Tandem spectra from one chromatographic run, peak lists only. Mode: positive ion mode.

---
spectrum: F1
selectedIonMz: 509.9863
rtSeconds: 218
Mz: [89.058,103.074,133.085,147.103,173.099,191.127,444.018,481.019,498.489,507.505]
int: [549,999,732,568,216,328,199,213,412,314]

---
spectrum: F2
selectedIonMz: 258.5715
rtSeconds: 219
Mz: [133.062,161.058,219.046,225.055,227.070,238.911,243.083,247.073,253.029,256.080]
int: [218,648,195,203,175,185,175,676,148,999]

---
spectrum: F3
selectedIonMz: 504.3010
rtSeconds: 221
Mz: [215.129,216.136,249.127,314.094,367.912,377.883,399.072,435.802,442.187,485.556]
int: [999,334,224,261,250,222,211,222,218,259]

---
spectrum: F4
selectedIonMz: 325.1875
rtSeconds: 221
Mz: [173.022,175.039,279.043,282.077,285.063,308.900,321.200]
int: [678,556,707,612,556,999,688]

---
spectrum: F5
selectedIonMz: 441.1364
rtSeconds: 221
Mz: [89.057,233.087,238.010,305.169,336.060,354.135,407.792,411.233,438.168,439.265]
int: [999,179,194,226,189,228,182,196,265,187]

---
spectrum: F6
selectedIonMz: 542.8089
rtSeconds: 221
Mz: [89.060,103.073,133.084,177.112,359.877,454.799,459.733,460.490,469.793,507.500]
int: [605,893,566,858,933,615,530,566,610,999]

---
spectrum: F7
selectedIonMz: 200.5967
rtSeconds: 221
Mz: [109.030,176.970]
int: [673,999]

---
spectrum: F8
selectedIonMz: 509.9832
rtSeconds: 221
Mz: [171.077,351.117,366.789,404.180,412.702,430.965,454.368,492.314,498.490,507.495]
int: [318,335,318,394,304,264,307,290,562,999]

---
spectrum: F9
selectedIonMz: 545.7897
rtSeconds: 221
Mz: [117.964,177.112,178.116,454.476,474.815,477.801,517.503,542.816,543.316,544.262]
int: [547,466,471,528,581,624,456,999,586,668]

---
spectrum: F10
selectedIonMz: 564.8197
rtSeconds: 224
Mz: [133.088,178.086,207.171,213.125,240.064,259.098,282.853,314.048,399.895,495.722]
int: [999,439,571,513,481,460,782,534,656,449]

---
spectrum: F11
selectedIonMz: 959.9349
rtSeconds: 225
Mz: [415.100,477.135,490.114,490.598,514.146,521.245,702.828,797.479,875.274,957.998]
int: [698,640,633,705,823,640,744,725,692,999]

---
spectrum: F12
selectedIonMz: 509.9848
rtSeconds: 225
Mz: [147.041,153.004,228.151,332.766,416.176,420.835,482.829,486.923,507.495,508.179]
int: [329,384,315,427,315,414,401,424,999,335]

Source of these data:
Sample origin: Homo sapiens
MS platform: maXis
Sample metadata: material: facial skin swab; clinical group: healthy; extract: ethanol-water 1:1; method: C18 reverse phase, ESI positive, maXis
Title: Shiseido skin samples
Tags: skin, beauty products
Accession: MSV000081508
